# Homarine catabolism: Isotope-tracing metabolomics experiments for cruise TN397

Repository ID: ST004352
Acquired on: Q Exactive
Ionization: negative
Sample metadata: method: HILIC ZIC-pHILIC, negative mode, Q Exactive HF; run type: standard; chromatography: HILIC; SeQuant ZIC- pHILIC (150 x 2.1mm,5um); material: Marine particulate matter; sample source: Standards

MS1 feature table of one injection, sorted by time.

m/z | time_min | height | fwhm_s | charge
96.019 | 17.59 | 7.5e4 | 43 | -
199.062 | 17.59 | 6.9e4 | 10 | -
115.006 | 17.59 | 4.6e4 | 36 | -
107.060 | 17.59 | 4.2e4 | 8 | -
61.002 | 17.62 | 3.3e5 | 6 | -
239.105 | 17.62 | 5.2e4 | 33 | -
118.926 | 17.64 | 4.2e4 | 24 | -
115.039 | 17.65 | 1.6e5 | 188 | -
158.055 | 17.65 | 4.5e4 | 5 | -
222.930 | 17.67 | 6.5e4 | 12 | -
213.089 | 17.67 | 5.6e4 | 11 | -
215.094 | 17.67 | 5.5e4 | 21 | -
112.936 | 17.68 | 3.2e5 | 16 | -
137.940 | 17.68 | 5.2e4 | 16 | -
61.027 | 17.70 | 1.2e5 | 22 | -
256.947 | 17.70 | 4.5e4 | 14 | -
143.915 | 17.70 | 4.2e4 | 9 | -
170.047 | 17.71 | 5.7e4 | 18 | -
213.074 | 17.73 | 7.9e4 | 8 | -
228.070 | 17.73 | 5.3e4 | 16 | -
82.048 | 17.73 | 4.3e4 | 10 | -
137.054 | 17.74 | 8.1e4 | 65 | -
199.170 | 17.74 | 4.5e4 | 10 | -
94.040 | 17.76 | 1.0e5 | 9 | -
80.024 | 17.76 | 8.5e4 | 100 | -
135.038 | 17.76 | 6.5e4 | 17 | -
131.043 | 17.76 | 6.4e4 | 11 | -
147.056 | 17.76 | 6.2e4 | 4 | -
157.011 | 17.76 | 5.7e4 | 24 | -
123.067 | 17.76 | 5.3e4 | 8 | -
91.039 | 17.76 | 4.1e4 | 10 | -
201.078 | 17.78 | 1.4e5 | 6 | -
230.105 | 17.78 | 8.0e4 | 21 | -
68.024 | 17.78 | 7.7e4 | 14 | -
108.032 | 17.78 | 6.2e4 | 37 | -
164.057 | 17.78 | 5.7e4 | 7 | -
114.055 | 17.79 | 6.1e4 | 59 | -
219.088 | 17.79 | 5.8e4 | 28 | -
143.071 | 17.79 | 5.8e4 | 9 | -
208.950 | 17.79 | 4.8e4 | 8 | -
149.962 | 17.84 | 5.9e4 | 33 | -
61.001 | 17.88 | 2.9e5 | 9 | -
61.027 | 17.88 | 9.8e4 | 15 | -
61.004 | 17.88 | 8.5e4 | 17 | -
229.084 | 17.90 | 7.4e4 | 7 | -
172.051 | 17.90 | 6.9e4 | 19 | -
239.105 | 17.90 | 4.5e4 | 8 | -
237.089 | 17.90 | 4.3e4 | 8 | -
109.003 | 17.90 | 4.1e4 | 17 | -
243.100 | 17.91 | 6.1e4 | 5 | -
156.942 | 17.91 | 5.7e4 | 34 | -
207.953 | 17.91 | 4.7e4 | 9 | -
80.916 | 17.91 | 4.4e4 | 16 | -
96.019 | 17.96 | 5.5e4 | 16 | -
82.048 | 17.96 | 4.8e4 | 9 | -
89.980 | 17.99 | 4.3e4 | 12 | -
99.044 | 18.01 | 5.2e4 | 4 | -
61.005 | 18.02 | 8.0e4 | 18 | -
126.019 | 18.02 | 5.2e4 | 15 | -
149.083 | 18.02 | 4.3e4 | 7 | -
66.017 | 18.04 | 9.1e4 | 144 | -
61.027 | 18.05 | 1.0e5 | 16 | -
119.043 | 18.05 | 5.6e4 | 11 | -
61.001 | 18.07 | 4.4e5 | 6 | -
103.029 | 18.07 | 6.5e4 | 36 | -
237.089 | 18.07 | 5.1e4 | 6 | -
131.044 | 18.07 | 5.0e4 | 9 | -
187.073 | 18.07 | 4.7e4 | 13 | -
241.085 | 18.07 | 4.6e4 | 15 | -
174.042 | 18.07 | 4.3e4 | 14 | -
61.998 | 18.08 | 1.1e5 | 74 | -
112.051 | 18.08 | 6.9e4 | 32 | -
243.100 | 18.08 | 6.8e4 | 20 | -
197.083 | 18.08 | 4.6e4 | 11 | -
218.105 | 18.10 | 5.3e4 | 7 | -
182.057 | 18.10 | 5.0e4 | 20 | -
136.014 | 18.10 | 4.9e4 | 10 | -
151.039 | 18.12 | 4.7e4 | 15 | -
83.043 | 18.12 | 4.1e4 | 18 | -
213.089 | 18.13 | 7.9e4 | 7 | -
158.055 | 18.13 | 6.4e4 | 13 | -
164.065 | 18.13 | 6.1e4 | 20 | -
113.023 | 18.13 | 4.8e4 | 16 | -
127.050 | 18.15 | 1.2e5 | 38 | -
112.014 | 18.15 | 6.9e4 | 17 | -
176.065 | 18.15 | 4.5e4 | 11 | -
92.013 | 18.16 | 6.2e4 | 34 | -
152.082 | 18.16 | 4.1e4 | 10 | -
214.080 | 18.18 | 1.0e5 | 27 | -
144.020 | 18.18 | 5.9e4 | 22 | -
82.048 | 18.18 | 4.5e4 | 6 | -
108.032 | 18.18 | 4.1e4 | 10 | -
61.036 | 18.19 | 1.2e5 | 31 | -
89.980 | 18.19 | 4.7e4 | 17 | -
163.051 | 18.19 | 4.4e4 | 5 | -
61.027 | 18.21 | 1.1e5 | 26 | -
127.014 | 18.21 | 7.4e4 | 52 | -
207.089 | 18.21 | 6.5e4 | 40 | -
237.089 | 18.21 | 5.2e4 | 14 | -
181.073 | 18.21 | 5.2e4 | 15 | -
182.047 | 18.21 | 4.6e4 | 14 | -
208.950 | 18.22 | 5.8e4 | 6 | -
82.960 | 18.22 | 5.3e4 | 17 | -
139.062 | 18.22 | 5.3e4 | 12 | -
61.004 | 18.24 | 8.4e4 | 15 | -
155.045 | 18.24 | 4.5e4 | 38 | -
151.070 | 18.25 | 6.5e4 | 14 | -
205.160 | 18.27 | 5.7e4 | 6 | -
194.057 | 18.27 | 4.8e4 | 7 | -
101.035 | 18.29 | 1.2e5 | 89 | -
68.024 | 18.29 | 6.0e4 | 40 | -
88.039 | 18.30 | 4.5e4 | 28 | -
230.068 | 18.30 | 4.0e4 | 14 | -
134.981 | 18.32 | 2.2e5 | 227 | -
160.062 | 18.32 | 1.6e5 | 17 | -
135.038 | 18.32 | 8.4e4 | 27 | -
141.066 | 18.32 | 8.0e4 | 38 | -
153.030 | 18.32 | 5.4e4 | 16 | -
156.041 | 18.32 | 4.8e4 | 16 | -
132.030 | 18.32 | 4.2e4 | 9 | -
83.032 | 18.32 | 4.2e4 | 10 | -
84.044 | 18.33 | 7.5e4 | 271 | -
218.068 | 18.33 | 6.8e4 | 11 | -
108.032 | 18.33 | 5.2e4 | 6 | -
96.056 | 18.35 | 2.4e5 | 136 | -
214.080 | 18.35 | 9.3e4 | 16 | -
146.046 | 18.35 | 7.4e4 | 36 | -
213.089 | 18.35 | 6.8e4 | 7 | -
255.100 | 18.35 | 6.4e4 | 24 | -
232.084 | 18.35 | 6.3e4 | 9 | -
112.003 | 18.35 | 5.3e4 | 20 | -
119.043 | 18.35 | 5.2e4 | 5 | -
160.070 | 18.35 | 4.9e4 | 21 | -
69.016 | 18.36 | 6.5e4 | 27 | -
164.057 | 18.36 | 5.7e4 | 42 | -
241.085 | 18.36 | 5.6e4 | 7 | -
246.100 | 18.36 | 5.2e4 | 14 | -
182.057 | 18.36 | 4.8e4 | 8 | -
182.047 | 18.36 | 4.6e4 | 21 | -
123.931 | 18.38 | 4.5e4 | 14 | -
96.969 | 18.39 | 1.8e5 | 524 | -
131.043 | 18.39 | 6.7e4 | 17 | -
153.066 | 18.39 | 6.0e4 | 10 | -
226.903 | 18.39 | 4.5e4 | 23 | -
205.160 | 18.41 | 7.3e4 | 20 | -
94.994 | 18.41 | 6.2e4 | 17 | -
218.105 | 18.41 | 6.2e4 | 8 | -
157.012 | 18.41 | 5.5e4 | 42 | -
190.062 | 18.44 | 5.6e4 | 19 | -
93.000 | 18.45 | 6.7e4 | 34 | -
122.024 | 18.45 | 6.1e4 | 37 | -
137.071 | 18.45 | 5.8e4 | 42 | -
168.077 | 18.45 | 5.1e4 | 4 | -
108.027 | 18.47 | 5.4e4 | 28 | -
103.029 | 18.47 | 5.2e4 | 21 | -
119.024 | 18.48 | 2.9e5 | 35 | -
173.083 | 18.48 | 2.1e5 | 6 | -
213.089 | 18.48 | 1.0e5 | 5 | -
200.094 | 18.48 | 1.0e5 | 27 | -
229.084 | 18.48 | 9.4e4 | 5 | -
178.073 | 18.48 | 7.9e4 | 12 | -
112.051 | 18.48 | 7.3e4 | 20 | -
219.088 | 18.48 | 6.5e4 | 54 | -
170.047 | 18.48 | 6.2e4 | 7 | -
155.045 | 18.48 | 6.1e4 | 11 | -
149.082 | 18.48 | 6.1e4 | 14 | -
201.089 | 18.48 | 5.9e4 | 14 | -
143.071 | 18.48 | 5.9e4 | 51 | -
99.055 | 18.48 | 5.8e4 | 40 | -
123.067 | 18.48 | 5.5e4 | 13 | -
139.062 | 18.48 | 5.5e4 | 13 | -
119.048 | 18.48 | 5.3e4 | 23 | -
187.073 | 18.48 | 4.9e4 | 15 | -
174.042 | 18.50 | 5.3e4 | 17 | -
217.073 | 18.50 | 5.3e4 | 15 | -
83.032 | 18.50 | 5.0e4 | 5 | -
126.066 | 18.50 | 5.0e4 | 15 | -
124.059 | 18.50 | 4.9e4 | 16 | -
133.984 | 18.51 | 1.7e5 | 85 | -
189.041 | 18.53 | 4.4e4 | 8 | -
135.067 | 18.55 | 1.4e5 | 42 | -
152.082 | 18.55 | 6.2e4 | 6 | -
157.086 | 18.55 | 5.2e4 | 8 | -
109.941 | 18.55 | 5.2e4 | 8 | -
61.004 | 18.58 | 1.2e5 | 22 | -
230.105 | 18.58 | 7.2e4 | 42 | -
243.100 | 18.58 | 5.6e4 | 20 | -
122.071 | 18.59 | 6.7e4 | 46 | -
207.953 | 18.59 | 5.9e4 | 14 | -
172.070 | 18.59 | 5.5e4 | 6 | -
215.094 | 18.61 | 4.9e4 | 17 | -
124.014 | 18.61 | 4.7e4 | 12 | -
102.019 | 18.61 | 4.7e4 | 16 | -
220.084 | 18.62 | 5.6e4 | 11 | -
168.077 | 18.62 | 4.4e4 | 7 | -
178.073 | 18.62 | 4.0e4 | 7 | -
147.056 | 18.64 | 7.6e4 | 25 | -
213.089 | 18.64 | 7.0e4 | 13 | -
82.960 | 18.64 | 5.6e4 | 23 | -
214.080 | 18.68 | 7.8e4 | 29 | -
149.962 | 18.68 | 5.8e4 | 16 | -
61.009 | 18.68 | 5.7e4 | 13 | -
115.006 | 18.68 | 5.7e4 | 15 | -
61.004 | 18.68 | 5.7e4 | 14 | -
61.017 | 18.70 | 7.6e4 | 6 | -
89.980 | 18.70 | 5.4e4 | 15 | -
156.942 | 18.71 | 5.9e4 | 14 | -
61.027 | 18.73 | 1.3e5 | 20 | -
83.032 | 18.74 | 6.0e4 | 17 | -
181.073 | 18.74 | 4.4e4 | 23 | -
208.950 | 18.76 | 5.0e4 | 19 | -
96.976 | 18.79 | 6.1e4 | 34 | -
92.013 | 18.81 | 7.3e4 | 6 | -
91.039 | 18.82 | 4.8e4 | 16 | -
167.057 | 18.84 | 8.4e4 | 25 | -
126.019 | 18.84 | 7.1e4 | 38 | -
206.068 | 18.84 | 4.7e4 | 7 | -
88.039 | 18.84 | 4.1e4 | 9 | -
111.055 | 18.85 | 5.1e5 | 115 | -
114.019 | 18.85 | 2.1e5 | 82 | -
183.067 | 18.85 | 1.1e5 | 33 | -
168.041 | 18.85 | 7.6e4 | 11 | -
124.014 | 18.85 | 6.6e4 | 13 | -
119.043 | 18.85 | 6.2e4 | 15 | -
153.030 | 18.85 | 6.1e4 | 22 | -
102.019 | 18.85 | 5.0e4 | 7 | -
107.037 | 18.87 | 1.2e5 | 6 | -
145.097 | 18.87 | 5.2e4 | 5 | -
100.998 | 18.87 | 4.7e4 | 11 | -
144.991 | 18.87 | 4.6e4 | 7 | -
109.051 | 18.87 | 4.6e4 | 22 | -
139.062 | 18.87 | 4.5e4 | 15 | -
110.071 | 18.87 | 4.3e4 | 8 | -
164.065 | 18.88 | 7.7e4 | 39 | -
217.073 | 18.88 | 6.7e4 | 16 | -
172.070 | 18.88 | 4.9e4 | 12 | -
94.963 | 18.90 | 8.0e4 | 111 | -
213.089 | 18.90 | 6.9e4 | 17 | -
155.045 | 18.90 | 6.1e4 | 42 | -
197.083 | 18.90 | 5.0e4 | 13 | -
226.902 | 18.90 | 4.0e4 | 11 | -
199.074 | 18.91 | 7.8e4 | 33 | -
156.041 | 18.91 | 5.5e4 | 21 | -
113.023 | 18.91 | 5.4e4 | 37 | -
94.994 | 18.91 | 5.1e4 | 17 | -
158.925 | 18.93 | 4.2e5 | 12 | -
133.040 | 18.93 | 2.3e5 | 85 | -
146.072 | 18.93 | 2.2e5 | 139 | -
78.958 | 18.93 | 1.1e5 | 11 | -
188.094 | 18.93 | 7.8e4 | 66 | -
190.062 | 18.93 | 7.6e4 | 14 | -
207.088 | 18.93 | 7.2e4 | 32 | -
164.057 | 18.93 | 5.9e4 | 28 | -
112.003 | 18.93 | 4.5e4 | 14 | -
167.046 | 18.93 | 4.5e4 | 10 | -
108.027 | 18.93 | 4.0e4 | 6 | -
138.931 | 18.94 | 1.8e5 | 14 | -
167.927 | 18.94 | 7.1e4 | 6 | -
185.046 | 18.94 | 6.7e4 | 69 | -
232.084 | 18.94 | 6.6e4 | 28 | -
189.041 | 18.94 | 4.9e4 | 6 | -
116.024 | 18.96 | 3.7e5 | 90 | -
184.062 | 18.96 | 1.7e5 | 37 | -
205.073 | 18.96 | 1.3e5 | 11 | -
174.078 | 18.96 | 1.2e5 | 45 | -
159.030 | 18.96 | 1.2e5 | 22 | -
115.029 | 18.96 | 1.0e5 | 11 | -
180.077 | 18.96 | 9.2e4 | 27 | -
255.100 | 18.96 | 8.3e4 | 23 | -
121.003 | 18.96 | 5.7e4 | 9 | -
218.105 | 18.96 | 5.1e4 | 29 | -
122.071 | 18.97 | 7.3e4 | 33 | -
122.043 | 18.97 | 5.8e4 | 11 | -
153.066 | 18.97 | 5.7e4 | 20 | -
176.065 | 18.97 | 5.7e4 | 31 | -
318.851 | 18.99 | 5.6e4 | 7 | -
113.035 | 19.04 | 2.5e5 | 83 | -
94.004 | 19.04 | 2.0e5 | 15 | -
210.059 | 19.04 | 1.6e5 | 18 | -
147.030 | 19.04 | 1.5e5 | 43 | -
199.062 | 19.04 | 1.1e5 | 23 | -
125.071 | 19.04 | 7.1e4 | 89 | -
119.048 | 19.04 | 7.1e4 | 10 | -
123.067 | 19.04 | 6.8e4 | 5 | -
82.960 | 19.04 | 6.5e4 | 29 | -
99.019 | 19.05 | 4.4e5 | 155 | -
134.071 | 19.05 | 2.1e5 | 44 | -
110.024 | 19.05 | 1.5e5 | 20 | -
193.073 | 19.05 | 1.4e5 | 9 | -
162.078 | 19.05 | 1.1e5 | 8 | -
214.080 | 19.05 | 1.1e5 | 5 | -
143.036 | 19.05 | 1.1e5 | 8 | -
109.941 | 19.05 | 6.9e4 | 43 | -
218.068 | 19.05 | 6.0e4 | 22 | -
157.012 | 19.05 | 5.9e4 | 6 | -
163.051 | 19.05 | 5.6e4 | 22 | -
76.003 | 19.07 | 3.8e5 | 88 | -
137.035 | 19.07 | 3.1e5 | 70 | -
139.050 | 19.07 | 2.2e5 | 21 | -
135.055 | 19.07 | 1.9e5 | 10 | -
138.030 | 19.07 | 1.9e5 | 173 | -
112.998 | 19.07 | 1.9e5 | 20 | -
133.059 | 19.07 | 1.4e5 | 8 | -
61.027 | 19.07 | 1.2e5 | 19 | -
213.089 | 19.07 | 8.4e4 | 22 | -
132.039 | 19.07 | 7.8e4 | 18 | -
182.057 | 19.07 | 7.1e4 | 21 | -
112.051 | 19.07 | 7.1e4 | 32 | -
230.105 | 19.07 | 6.1e4 | 16 | -
170.047 | 19.07 | 6.1e4 | 6 | -
127.014 | 19.07 | 6.0e4 | 52 | -
220.084 | 19.07 | 6.0e4 | 17 | -
171.067 | 19.08 | 4.8e5 | 68 | -
89.013 | 19.08 | 3.2e5 | 194 | -
172.062 | 19.08 | 2.7e5 | 74 | -
152.046 | 19.08 | 2.3e5 | 70 | -
156.056 | 19.08 | 1.4e5 | 15 | -
158.047 | 19.08 | 1.3e5 | 37 | -
61.036 | 19.08 | 1.3e5 | 45 | -
142.040 | 19.08 | 1.2e5 | 22 | -
146.055 | 19.08 | 1.2e5 | 28 | -
93.020 | 19.08 | 1.2e5 | 8 | -
135.019 | 19.08 | 1.1e5 | 17 | -
158.035 | 19.08 | 1.1e5 | 7 | -
196.063 | 19.08 | 8.9e4 | 12 | -
162.030 | 19.08 | 7.5e4 | 78 | -
243.100 | 19.08 | 7.3e4 | 18 | -
203.057 | 19.08 | 7.1e4 | 50 | -
68.024 | 19.08 | 6.9e4 | 11 | -
144.020 | 19.08 | 6.5e4 | 28 | -
190.062 | 19.08 | 6.0e4 | 6 | -
103.029 | 19.08 | 5.9e4 | 13 | -
189.041 | 19.08 | 5.6e4 | 6 | -
182.046 | 19.08 | 4.4e4 | 6 | -
190.081 | 19.08 | 4.1e4 | 9 | -
149.046 | 19.10 | 3.8e5 | 108 | -
144.056 | 19.10 | 2.7e5 | 45 | -
146.035 | 19.10 | 2.5e5 | 70 | -
190.073 | 19.10 | 2.0e5 | 33 | -
94.040 | 19.10 | 1.3e5 | 12 | -
192.972 | 19.10 | 1.1e5 | 11 | -
176.057 | 19.10 | 9.4e4 | 26 | -
204.089 | 19.10 | 9.1e4 | 16 | -
188.094 | 19.10 | 8.0e4 | 16 | -
168.077 | 19.10 | 6.3e4 | 8 | -
131.043 | 19.10 | 5.9e4 | 31 | -
124.014 | 19.10 | 4.2e4 | 6 | -
147.067 | 19.11 | 3.9e5 | 102 | -
92.032 | 19.11 | 1.4e5 | 118 | -
183.067 | 19.11 | 1.2e5 | 8 | -
117.045 | 19.11 | 1.1e5 | 58 | -
148.062 | 19.11 | 9.0e4 | 29 | -
222.930 | 19.11 | 7.0e4 | 8 | -
146.046 | 19.11 | 6.5e4 | 13 | -
211.074 | 19.11 | 6.4e4 | 7 | -
96.032 | 19.11 | 5.9e4 | 15 | -
160.070 | 19.11 | 5.7e4 | 22 | -
149.962 | 19.11 | 5.2e4 | 17 | -
61.017 | 19.13 | 1.3e5 | 9 | -
185.046 | 19.13 | 8.1e4 | 16 | -
112.014 | 19.13 | 6.7e4 | 18 | -
178.073 | 19.13 | 6.4e4 | 25 | -
192.077 | 19.13 | 6.2e4 | 8 | -
108.032 | 19.13 | 5.5e4 | 8 | -
214.081 | 19.14 | 9.3e4 | 9 | -
207.953 | 19.14 | 4.7e4 | 27 | -
226.900 | 19.16 | 4.2e4 | 15 | -
102.019 | 19.21 | 6.3e4 | 15 | -
107.037 | 19.24 | 9.8e4 | 10 | -
96.019 | 19.24 | 8.2e4 | 72 | -
146.046 | 19.24 | 7.3e4 | 5 | -
172.070 | 19.24 | 5.4e4 | 7 | -
205.160 | 19.24 | 5.1e4 | 54 | -
145.040 | 19.24 | 4.9e4 | 13 | -
153.030 | 19.24 | 4.6e4 | 9 | -
137.071 | 19.25 | 7.1e4 | 8 | -
165.078 | 19.27 | 1.3e5 | 36 | -
242.105 | 19.27 | 5.7e4 | 7 | -
91.012 | 19.27 | 4.6e4 | 5 | -
114.055 | 19.28 | 6.0e4 | 14 | -
96.032 | 19.33 | 4.1e4 | 8 | -
99.044 | 19.34 | 6.1e4 | 33 | -
92.013 | 19.36 | 6.9e4 | 39 | -
192.078 | 19.36 | 6.5e4 | 14 | -
61.998 | 19.39 | 1.4e5 | 43 | -
61.017 | 19.39 | 1.0e5 | 10 | -
96.044 | 19.39 | 7.7e4 | 58 | -
113.023 | 19.41 | 5.4e4 | 59 | -
131.061 | 19.41 | 4.8e4 | 7 | -
237.089 | 19.41 | 4.3e4 | 5 | -
150.959 | 19.42 | 7.0e4 | 32 | -
75.993 | 19.44 | 4.3e5 | 492 | -
122.024 | 19.44 | 8.4e4 | 10 | -
69.016 | 19.44 | 7.2e4 | 37 | -
121.059 | 19.44 | 6.4e4 | 75 | -
112.003 | 19.44 | 5.7e4 | 45 | -
144.020 | 19.44 | 4.7e4 | 7 | -
215.094 | 19.45 | 5.2e4 | 41 | -
156.041 | 19.45 | 4.8e4 | 8 | -
133.040 | 19.47 | 2.7e5 | 58 | -
